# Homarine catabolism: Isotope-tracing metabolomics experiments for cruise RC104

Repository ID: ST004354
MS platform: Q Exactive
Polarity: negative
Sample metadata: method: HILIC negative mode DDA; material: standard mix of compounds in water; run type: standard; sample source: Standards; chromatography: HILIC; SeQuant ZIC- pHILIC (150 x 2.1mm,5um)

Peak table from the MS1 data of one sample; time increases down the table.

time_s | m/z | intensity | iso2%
1393 | 152.9539 | 1.5e4 | -
1393 | 265.4111 | 1.3e4 | -
1394 | 207.9526 | 4.8e4 | -
1394 | 270.0657 | 3.5e4 | -
1394 | 183.0670 | 2.6e4 | -
1394 | 170.0463 | 2.4e4 | -
1394 | 163.0697 | 2.2e4 | -
1394 | 229.0841 | 2.1e4 | -
1394 | 158.0162 | 1.5e4 | -
1395 | 135.9816 | 5.7e4 | -
1395 | 136.9784 | 3.6e4 | -
1395 | 82.0479 | 1.5e4 | -
1395 | 114.0297 | 1.3e4 | -
1396 | 264.9106 | 2.8e4 | -
1396 | 233.0677 | 2.8e4 | -
1396 | 61.0096 | 1.7e4 | -
1396 | 250.9630 | 1.5e4 | -
1398 | 194.9694 | 2.4e4 | -
1398 | 196.0623 | 2.1e4 | -
1399 | 143.0451 | 4.6e4 | -
1399 | 190.9180 | 4.5e4 | -
1399 | 134.0459 | 3.2e4 | -
1399 | 272.9243 | 2.6e4 | -
1399 | 157.0108 | 2.2e4 | -
1399 | 235.0835 | 2.0e4 | -
1399 | 261.9131 | 1.7e4 | -
1399 | 212.1233 | 1.6e4 | -
1400 | 61.0016 | 2.7e4 | -
1400 | 92.9743 | 2.6e4 | -
1400 | 212.0185 | 2.6e4 | -
1400 | 251.9207 | 2.0e4 | -
1400 | 106.0159 | 1.9e4 | -
1401 | 92.9661 | 3.0e4 | -
1401 | 120.0317 | 1.5e4 | -
1402 | 230.1044 | 2.4e4 | -
1402 | 131.9968 | 2.2e4 | -
1402 | 318.8863 | 1.7e4 | -
1402 | 132.0291 | 1.5e4 | -
1404 | 123.0665 | 2.5e4 | -
1404 | 211.0733 | 1.5e4 | -
1406 | 174.9403 | 5.4e4 | -
1406 | 61.9981 | 4.2e4 | -
1406 | 212.1315 | 2.7e4 | -
1406 | 109.0759 | 2.6e4 | -
1406 | 212.2363 | 2.5e4 | -
1407 | 169.0511 | 3.7e4 | -
1407 | 106.0157 | 3.6e4 | -
1407 | 138.9133 | 3.2e4 | -
1407 | 255.0998 | 2.7e4 | -
1407 | 152.0820 | 2.3e4 | -
1407 | 85.9904 | 1.9e4 | -
1407 | 149.0823 | 1.6e4 | -
1407 | 242.9330 | 1.6e4 | -
1408 | 226.0730 | 3.8e4 | -
1408 | 185.0826 | 3.7e4 | -
1408 | 174.0301 | 3.3e4 | -
1408 | 158.0715 | 3.3e4 | -
1408 | 155.0355 | 3.2e4 | -
1408 | 211.0620 | 2.9e4 | -
1408 | 162.0412 | 2.8e4 | -
1408 | 134.0542 | 2.0e4 | -
1408 | 99.0439 | 1.9e4 | -
1410 | 211.9118 | 3.9e4 | -
1410 | 80.0004 | 2.3e4 | -
1412 | 190.0808 | 2.4e4 | -
1412 | 155.9994 | 2.3e4 | -
1413 | 117.0289 | 3.8e4 | -
1413 | 103.0388 | 3.1e4 | -
1414 | 106.0479 | 4.5e4 | -
1414 | 106.0158 | 3.7e4 | -
1414 | 160.9533 | 2.4e4 | -
1414 | 175.0254 | 2.3e4 | -
1414 | 156.9075 | 2.2e4 | -
1414 | 122.0542 | 1.7e4 | -
1415 | 126.0550 | 2.9e4 | -
1415 | 61.0256 | 2.9e4 | -
1415 | 262.0946 | 2.5e4 | -
1415 | 173.9768 | 1.9e4 | -
1416 | 192.0520 | 2.4e4 | -
1418 | 107.0368 | 6.0e4 | -
1418 | 198.0515 | 3.9e4 | -
1418 | 210.0779 | 2.7e4 | -
1419 | 131.0439 | 2.9e4 | -
1419 | 106.0035 | 2.0e4 | -
1419 | 225.0626 | 1.8e4 | -
1420 | 90.0183 | 4.0e4 | -
1420 | 108.0320 | 3.0e4 | -
1420 | 195.0881 | 2.9e4 | -
1421 | 194.0677 | 2.9e4 | -
1421 | 145.0244 | 1.8e4 | -
1422 | 61.0260 | 3.1e4 | -
1422 | 61.0050 | 3.0e4 | -
1424 | 212.1320 | 2.2e4 | -
1425 | 110.0711 | 3.1e4 | -
1425 | 260.0789 | 2.4e4 | -
1425 | 76.0108 | 2.1e4 | -
1426 | 149.0823 | 4.2e4 | -
1426 | 237.0627 | 3.7e4 | -
1426 | 117.0292 | 3.5e4 | -
1426 | 161.0348 | 3.4e4 | -
